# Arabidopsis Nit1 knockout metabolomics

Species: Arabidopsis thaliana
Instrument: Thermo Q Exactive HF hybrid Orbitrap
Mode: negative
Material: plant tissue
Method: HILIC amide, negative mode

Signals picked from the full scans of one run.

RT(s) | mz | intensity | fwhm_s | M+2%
554 | 406.076 | 4.3e5 | 9 | -
554 | 176.928 | 3.8e5 | 1 | -
554 | 96.960 | 1.1e6 | 2 | -
555 | 96.965 | 6.6e5 | 4 | -
555 | 96.959 | 2.4e6 | 2 | -
556 | 314.906 | 1.0e6 | 10 | -
556 | 140.982 | 9.4e5 | 4 | -
556 | 308.099 | 9.2e5 | 9 | -
556 | 412.883 | 7.5e5 | 10 | -
556 | 261.073 | 2.9e5 | 4 | -
556 | 91.002 | 2.0e6 | 3 | -
557 | 398.026 | 7.8e5 | 6 | -
558 | 293.045 | 2.0e6 | 2 | 4
558 | 300.049 | 1.2e6 | 6 | -
558 | 276.988 | 7.7e5 | 6 | -
558 | 553.967 | 3.2e5 | 3 | -
558 | 293.028 | 3.2e5 | 11 | -
558 | 263.041 | 2.9e5 | 4 | -
558 | 219.062 | 2.7e5 | 2 | -
558 | 252.039 | 1.1e6 | 5 | -
558 | 455.991 | 4.5e5 | 5 | -
558 | 203.067 | 1.0e6 | 3 | -
558 | 301.044 | 3.5e5 | 3 | -
558 | 185.056 | 2.9e5 | 2 | -
559 | 275.089 | 5.4e5 | 3 | -
559 | 101.023 | 8.3e5 | 2 | -
559 | 192.022 | 4.0e5 | 6 | -
559 | 263.017 | 3.5e5 | 9 | -
560 | 78.958 | 3.5e6 | 3 | -
560 | 159.964 | 7.4e5 | 10 | -
561 | 439.086 | 4.0e6 | 2 | -
561 | 305.045 | 2.4e6 | 4 | 5
561 | 128.034 | 2.1e6 | 10 | -
561 | 154.974 | 1.5e6 | 2 | -
561 | 275.041 | 8.9e5 | 3 | -
561 | 537.063 | 7.9e5 | 2 | -
561 | 134.017 | 7.4e5 | 5 | -
561 | 231.932 | 7.3e5 | 5 | -
561 | 319.031 | 4.6e5 | 4 | -
561 | 209.030 | 4.4e5 | 5 | -
561 | 235.046 | 4.1e5 | 6 | -
561 | 232.046 | 3.7e5 | 6 | -
561 | 273.025 | 3.4e5 | 6 | -
561 | 241.046 | 3.2e5 | 4 | -
561 | 225.004 | 2.5e5 | 5 | -
562 | 387.115 | 4.1e6 | 3 | 3
562 | 341.109 | 2.6e6 | 3 | 2
563 | 507.157 | 3.5e5 | 2 | -
563 | 496.179 | 1.1e6 | 2 | -
563 | 515.221 | 5.2e5 | 2 | -
563 | 88.039 | 6.2e5 | 12 | -
563 | 266.088 | 4.8e5 | 4 | -
563 | 241.092 | 4.6e5 | 7 | -
563 | 502.286 | 3.5e5 | 2 | -
563 | 498.147 | 3.0e5 | 4 | -
563 | 155.058 | 3.0e5 | 2 | -
563 | 232.167 | 3.0e5 | 3 | -
564 | 393.222 | 4.0e6 | 3 | -
564 | 149.045 | 4.0e6 | 5 | -
564 | 567.334 | 3.6e6 | 3 | -
564 | 271.081 | 3.2e6 | 4 | -
564 | 91.002 | 1.9e6 | 4 | -
564 | 209.066 | 1.7e6 | 4 | -
564 | 695.441 | 1.6e6 | 3 | 4
564 | 101.023 | 1.2e6 | 13 | -
564 | 445.193 | 1.1e6 | 5 | -
564 | 163.060 | 1.1e6 | 4 | -
564 | 237.061 | 1.1e6 | 10 | -
564 | 154.998 | 6.4e5 | 5 | -
564 | 133.032 | 5.4e5 | 5 | -
564 | 188.056 | 5.2e5 | 4 | -
564 | 328.174 | 5.0e5 | 2 | -
564 | 175.920 | 3.6e5 | 3 | -
564 | 170.354 | 3.4e5 | 3 | -
564 | 172.481 | 3.4e5 | 2 | -
564 | 173.730 | 3.2e5 | 3 | -
564 | 132.079 | 3.2e5 | 3 | -
564 | 282.066 | 2.9e5 | 2 | -
564 | 86.804 | 2.8e5 | 3 | -
564 | 179.055 | 3.0e6 | 4 | -
564 | 236.100 | 2.3e6 | 4 | -
564 | 410.212 | 1.2e6 | 3 | -
564 | 619.306 | 9.5e5 | 5 | -
564 | 104.034 | 5.0e5 | 10 | -
564 | 193.035 | 3.7e5 | 10 | -
564 | 145.061 | 3.6e5 | 12 | -
564 | 356.171 | 3.4e5 | 4 | -
564 | 278.172 | 2.9e5 | 3 | -
564 | 75.007 | 2.8e5 | 4 | -
564 | 225.061 | 2.7e5 | 19 | -
565 | 128.034 | 1.7e6 | 4 | -
565 | 135.048 | 1.3e6 | 5 | -
565 | 584.324 | 1.2e6 | 4 | -
565 | 253.057 | 1.2e6 | 3 | -
565 | 78.958 | 1.1e6 | 4 | -
565 | 172.478 | 3.8e5 | 3 | -
565 | 133.050 | 2.5e5 | 4 | -
565 | 197.055 | 7.6e5 | 5 | -
565 | 105.018 | 5.7e5 | 5 | -
565 | 175.024 | 4.5e5 | 4 | -
565 | 173.732 | 3.7e5 | 3 | -
565 | 150.048 | 2.7e5 | 4 | -
566 | 607.247 | 3.2e5 | 3 | -
567 | 355.088 | 3.9e5 | 2 | -
567 | 91.002 | 1.9e6 | 4 | -
567 | 241.012 | 1.5e6 | 2 | -
568 | 566.158 | 3.5e6 | 2 | 5
568 | 549.168 | 2.3e6 | 2 | 6
568 | 78.958 | 8.6e5 | 3 | -
568 | 601.140 | 6.2e5 | 2 | -
568 | 677.275 | 4.1e5 | 2 | -
568 | 669.211 | 2.9e5 | 2 | -
568 | 503.162 | 2.6e5 | 2 | -
568 | 273.038 | 1.1e6 | 2 | -
568 | 242.078 | 4.4e5 | 2 | -
569 | 299.096 | 3.9e5 | 8 | -
569 | 132.985 | 3.1e5 | 9 | -
569 | 217.057 | 2.6e5 | 6 | -
569 | 91.002 | 2.0e6 | 6 | -
569 | 274.105 | 9.3e5 | 2 | -
569 | 282.065 | 2.9e5 | 2 | -
570 | 334.126 | 5.5e5 | 3 | -
571 | 78.958 | 7.5e5 | 2 | -
571 | 320.063 | 2.9e5 | 8 | -
571 | 146.965 | 2.3e6 | 5 | -
571 | 151.006 | 9.3e5 | 3 | -
571 | 247.057 | 7.3e5 | 3 | -
571 | 229.046 | 2.7e5 | 2 | -
572 | 154.061 | 1.6e6 | 3 | -
572 | 101.023 | 1.1e6 | 4 | -
572 | 194.946 | 9.3e5 | 7 | -
572 | 112.984 | 5.2e5 | 11 | -
572 | 176.935 | 5.1e5 | 6 | -
572 | 181.946 | 3.4e5 | 11 | -
572 | 165.079 | 2.7e5 | 2 | -
573 | 146.965 | 3.1e6 | 2 | -
573 | 115.003 | 2.7e6 | 11 | -
573 | 147.029 | 2.1e6 | 8 | -
573 | 135.029 | 1.7e6 | 14 | -
573 | 151.006 | 1.4e6 | 4 | -
573 | 294.083 | 1.0e6 | 5 | -
573 | 135.048 | 8.9e5 | 2 | -
573 | 78.958 | 8.0e5 | 3 | -
573 | 159.964 | 7.3e5 | 8 | -
573 | 89.023 | 6.0e5 | 22 | -
573 | 175.024 | 5.0e5 | 12 | -
573 | 71.012 | 4.6e5 | 15 | -
573 | 271.105 | 4.6e5 | 4 | -
573 | 174.040 | 4.3e5 | 6 | -
573 | 87.007 | 4.1e5 | 20 | -
573 | 250.018 | 3.7e5 | 3 | -
573 | 154.998 | 3.4e5 | 3 | -
573 | 217.991 | 3.0e5 | 7 | -
573 | 149.008 | 3.0e5 | 14 | -
573 | 207.014 | 2.8e5 | 15 | -
573 | 351.141 | 4.3e5 | 2 | -
573 | 254.015 | 4.0e5 | 15 | -
573 | 171.006 | 2.6e5 | 2 | -
575 | 133.017 | 4.3e5 | 2 | -
576 | 289.033 | 2.3e6 | 3 | -
576 | 223.046 | 1.1e6 | 12 | -
576 | 357.000 | 8.9e5 | 5 | -
576 | 202.119 | 4.1e5 | 2 | -
576 | 319.031 | 4.0e5 | 16 | -
576 | 232.046 | 3.4e5 | 16 | -
576 | 111.008 | 3.2e5 | 14 | -
576 | 519.053 | 2.9e5 | 4 | -
576 | 387.010 | 2.9e5 | 3 | -
576 | 305.045 | 2.0e6 | 15 | 6
576 | 260.089 | 7.1e5 | 4 | -
576 | 459.136 | 6.8e5 | 2 | -
576 | 325.078 | 4.4e5 | 8 | -
576 | 201.051 | 2.5e5 | 3 | -
577 | 422.088 | 2.0e6 | 2 | -
579 | 91.002 | 1.9e6 | 9 | -
579 | 404.105 | 9.8e5 | 3 | -
579 | 387.115 | 5.6e5 | 3 | -
580 | 129.018 | 8.5e5 | 20 | -
580 | 151.006 | 7.8e5 | 3 | -
580 | 112.984 | 5.6e5 | 6 | -
580 | 342.088 | 5.3e5 | 3 | -
580 | 357.104 | 3.6e5 | 4 | -
580 | 288.084 | 2.9e5 | 4 | -
580 | 662.103 | 4.8e5 | 2 | -
581 | 540.054 | 2.8e5 | 2 | -
582 | 453.067 | 2.7e5 | 4 | -
582 | 418.084 | 2.6e5 | 4 | -
583 | 322.018 | 6.8e5 | 4 | -
583 | 399.046 | 4.1e5 | 2 | -
583 | 96.968 | 2.7e6 | 3 | -
583 | 357.000 | 1.1e6 | 4 | -
583 | 615.119 | 8.8e5 | 3 | 5
583 | 481.060 | 5.7e5 | 3 | -
583 | 231.932 | 4.8e5 | 24 | -
583 | 78.958 | 4.2e5 | 8 | -
584 | 355.089 | 2.2e6 | 5 | 3
584 | 500.102 | 5.0e5 | 2 | -
584 | 335.158 | 4.3e5 | 7 | -
584 | 301.020 | 2.8e5 | 5 | -
584 | 275.125 | 2.6e5 | 2 | -
585 | 593.090 | 1.5e6 | 2 | -
585 | 114.932 | 4.6e5 | 2 | -
585 | 667.127 | 1.5e6 | 2 | -
585 | 83.265 | 3.1e5 | 2 | -
586 | 114.932 | 2.9e6 | 2 | -
586 | 334.975 | 2.9e6 | 3 | 10
586 | 447.004 | 2.1e6 | 2 | -
586 | 372.967 | 7.6e5 | 2 | -
586 | 469.033 | 3.8e5 | 3 | -
586 | 112.914 | 2.8e5 | 2 | -
586 | 308.996 | 4.8e5 | 3 | -
586 | 375.018 | 3.7e5 | 3 | -
586 | 322.975 | 3.7e5 | 3 | -
588 | 269.055 | 3.1e6 | 4 | 2
589 | 643.174 | 5.2e5 | 4 | 8
589 | 78.958 | 2.8e5 | 4 | -
590 | 606.076 | 1.2e6 | 2 | 6
590 | 221.030 | 4.2e6 | 5 | 2
590 | 209.030 | 2.6e6 | 4 | -
590 | 146.965 | 1.1e6 | 4 | -
590 | 261.073 | 1.0e6 | 5 | -
590 | 132.029 | 7.6e5 | 7 | -
590 | 203.019 | 7.5e5 | 19 | -
590 | 260.125 | 7.1e5 | 2 | -
590 | 134.017 | 6.9e5 | 2 | -
590 | 135.029 | 6.7e5 | 3 | -
590 | 302.136 | 3.8e5 | 6 | -
590 | 111.008 | 3.1e5 | 5 | -
591 | 289.116 | 9.9e5 | 2 | -
591 | 98.954 | 2.4e6 | 2 | -
591 | 318.998 | 1.5e6 | 1 | -
592 | 97.958 | 3.4e6 | 5 | -
592 | 79.956 | 6.4e5 | 5 | -
593 | 97.958 | 2.7e6 | 2 | -
593 | 198.918 | 5.1e5 | 4 | -
593 | 97.222 | 4.6e5 | 3 | -
593 | 95.804 | 3.4e5 | 2 | -
593 | 178.912 | 3.4e5 | 4 | -
593 | 176.916 | 3.9e6 | 4 | -
593 | 96.697 | 4.9e5 | 3 | -
593 | 259.840 | 4.2e5 | 5 | -
593 | 198.927 | 3.5e5 | 5 | -
593 | 195.678 | 3.0e5 | 3 | -
593 | 194.180 | 2.7e5 | 5 | -
593 | 549.053 | 2.6e5 | 1 | -
594 | 195.926 | 3.6e6 | 5 | -
594 | 330.842 | 3.1e5 | 5 | -
594 | 96.956 | 3.2e6 | 4 | -
594 | 91.002 | 2.0e6 | 10 | -
594 | 96.952 | 4.3e5 | 4 | -
594 | 535.038 | 3.9e5 | 2 | -
595 | 96.942 | 2.0e6 | 2 | -
595 | 96.963 | 1.6e6 | 5 | -
595 | 101.023 | 1.2e6 | 7 | -
595 | 314.877 | 5.4e5 | 5 | -
596 | 216.909 | 3.6e6 | 6 | -
596 | 96.977 | 1.4e6 | 4 | -
596 | 194.880 | 7.1e5 | 3 | -
596 | 232.883 | 4.6e5 | 6 | -
596 | 336.859 | 4.4e5 | 4 | -
596 | 218.905 | 2.8e5 | 6 | -
596 | 104.034 | 2.9e5 | 19 | -
597 | 282.953 | 3.1e5 | 3 | -
597 | 96.968 | 1.1e6 | 3 | -
597 | 115.003 | 5.3e5 | 3 | -
597 | 147.029 | 3.9e5 | 3 | -
597 | 165.040 | 3.7e6 | 3 | -
597 | 191.019 | 1.8e6 | 2 | -
597 | 318.998 | 1.7e6 | 3 | -
597 | 195.050 | 7.7e5 | 3 | -
597 | 306.998 | 5.7e5 | 2 | -
597 | 149.045 | 5.5e5 | 2 | -
597 | 209.030 | 5.0e5 | 3 | -
597 | 314.865 | 4.0e5 | 2 | -
597 | 293.019 | 3.3e5 | 2 | -
597 | 261.073 | 3.1e5 | 3 | -
598 | 565.049 | 3.1e6 | 3 | 6
598 | 91.002 | 1.9e6 | 6 | -
598 | 221.030 | 8.5e5 | 3 | -
598 | 359.041 | 6.8e5 | 2 | -
598 | 305.045 | 4.8e5 | 2 | -
598 | 275.041 | 2.8e5 | 3 | -
599 | 259.023 | 6.2e5 | 3 | -
599 | 418.043 | 8.8e5 | 3 | -
599 | 210.940 | 3.2e5 | 4 | 13
600 | 130.983 | 2.9e6 | 4 | 15
600 | 164.934 | 8.4e5 | 4 | 13
600 | 115.988 | 5.6e5 | 3 | -
600 | 70.997 | 3.1e5 | 3 | -
600 | 116.927 | 2.6e5 | 8 | -
600 | 302.136 | 3.8e6 | 3 | 1
600 | 386.940 | 7.3e5 | 3 | 41
600 | 324.105 | 6.8e5 | 3 | 13
600 | 284.125 | 4.7e5 | 3 | -
600 | 100.932 | 4.4e5 | 4 | -
600 | 131.983 | 3.5e5 | 3 | -
600 | 278.916 | 2.7e5 | 5 | -
600 | 262.930 | 2.5e5 | 3 | -
601 | 101.023 | 1.0e6 | 5 | -
601 | 165.939 | 4.6e5 | 4 | 40
601 | 148.968 | 3.0e5 | 6 | -
601 | 279.921 | 2.9e5 | 5 | 59
602 | 91.002 | 1.9e6 | 2 | -
603 | 425.081 | 2.7e5 | 2 | -
604 | 182.929 | 7.8e5 | 5 | -
604 | 214.880 | 4.8e5 | 3 | -
604 | 184.927 | 2.9e5 | 5 | -
604 | 241.899 | 4.0e5 | 3 | -
604 | 240.902 | 2.6e5 | 3 | -
605 | 101.023 | 9.7e5 | 2 | -
605 | 132.029 | 4.1e5 | 8 | -
606 | 611.146 | 4.1e6 | 2 | 10
606 | 191.019 | 2.5e6 | 3 | 1
606 | 195.050 | 2.5e6 | 3 | 1
606 | 221.030 | 1.1e6 | 3 | -
606 | 209.030 | 1.0e6 | 3 | -
606 | 275.041 | 9.0e5 | 3 | -
606 | 305.045 | 7.9e5 | 3 | -
606 | 261.073 | 7.7e5 | 3 | -
606 | 147.029 | 6.1e5 | 4 | -
606 | 115.003 | 5.7e5 | 4 | -
606 | 179.055 | 5.1e5 | 12 | -
606 | 149.045 | 4.1e5 | 13 | -
606 | 633.114 | 3.7e5 | 2 | 27
606 | 319.031 | 3.5e5 | 4 | -
606 | 129.018 | 3.3e5 | 4 | -
606 | 209.066 | 2.6e5 | 4 | -
606 | 293.052 | 2.6e5 | 3 | -
607 | 96.968 | 1.1e6 | 7 | -
608 | 254.015 | 4.2e5 | 19 | -
611 | 96.968 | 1.0e6 | 8 | -
611 | 101.023 | 9.9e5 | 11 | -
615 | 101.023 | 9.6e5 | 2 | -
616 | 115.003 | 3.1e5 | 6 | -
616 | 243.899 | 5.2e5 | 9 | -
619 | 192.958 | 1.2e6 | 9 | 13
619 | 96.968 | 8.1e5 | 3 | -
619 | 148.969 | 2.6e5 | 22 | -
620 | 133.013 | 3.5e5 | 3 | -
621 | 208.936 | 2.0e6 | 12 | -
621 | 191.946 | 1.0e6 | 41 | 1
621 | 304.914 | 1.0e6 | 12 | 3
622 | 96.968 | 7.8e5 | 3 | -
622 | 178.948 | 3.5e5 | 14 | -
622 | 321.904 | 6.2e5 | 14 | -
623 | 338.894 | 3.4e5 | 19 | -
625 | 101.023 | 1.0e6 | 7 | -
625 | 146.961 | 6.0e5 | 11 | -
626 | 133.013 | 3.9e5 | 6 | -
628 | 101.023 | 1.0e6 | 2 | -
628 | 96.968 | 7.7e5 | 6 | -
628 | 162.838 | 2.8e5 | 26 | -
629 | 213.883 | 4.7e5 | 30 | -
629 | 197.889 | 2.8e5 | 22 | -
630 | 96.959 | 3.5e5 | 12 | -
630 | 101.023 | 1.1e6 | 9 | -
630 | 160.841 | 2.8e5 | 31 | -
631 | 133.013 | 4.7e5 | 4 | -
633 | 96.968 | 7.3e5 | 3 | -
635 | 112.985 | 4.8e5 | 2 | -
638 | 101.023 | 1.1e6 | 11 | -
640 | 240.902 | 8.1e5 | 89 | -
640 | 170.832 | 4.9e5 | 27 | -
640 | 168.835 | 3.2e5 | 28 | -
642 | 133.013 | 5.7e5 | 3 | -
642 | 141.867 | 2.6e5 | 73 | -
644 | 197.852 | 1.4e6 | 62 | -
644 | 199.849 | 7.2e5 | 58 | -
644 | 201.847 | 2.7e5 | 61 | -
645 | 96.968 | 7.3e5 | 3 | -
646 | 195.855 | 1.1e6 | 66 | -
646 | 96.959 | 2.9e5 | 3 | -
652 | 101.023 | 1.1e6 | 5 | -
652 | 132.867 | 2.8e5 | 5 | -
656 | 101.023 | 9.7e5 | 4 | -
658 | 224.909 | 4.8e5 | 129 | -
659 | 191.019 | 2.1e6 | 118 | -
659 | 133.013 | 1.3e6 | 26 | -
662 | 101.023 | 1.0e6 | 7 | -
667 | 101.023 | 8.8e5 | 2 | -
669 | 101.023 | 1.0e6 | 2 | -
670 | 133.013 | 7.3e5 | 4 | -
670 | 132.867 | 2.8e5 | 16 | -
675 | 101.023 | 1.0e6 | 8 | -
675 | 96.968 | 5.9e5 | 3 | -
679 | 101.023 | 1.0e6 | 6 | -
681 | 96.968 | 5.9e5 | 3 | -
681 | 222.874 | 5.5e5 | 80 | -
681 | 224.871 | 4.3e5 | 90 | -
681 | 122.893 | 2.6e5 | 20 | -
683 | 96.968 | 5.9e5 | 2 | -
683 | 132.867 | 2.9e5 | 12 | -
686 | 112.984 | 5.8e5 | 66 | -
688 | 101.023 | 8.8e5 | 3 | -
688 | 133.013 | 6.5e5 | 10 | -
692 | 101.023 | 9.4e5 | 2 | -
696 | 101.023 | 9.8e5 | 5 | -
697 | 101.023 | 9.6e5 | 1 | -
698 | 133.013 | 6.0e5 | 2 | -
698 | 146.938 | 4.2e5 | 59 | -
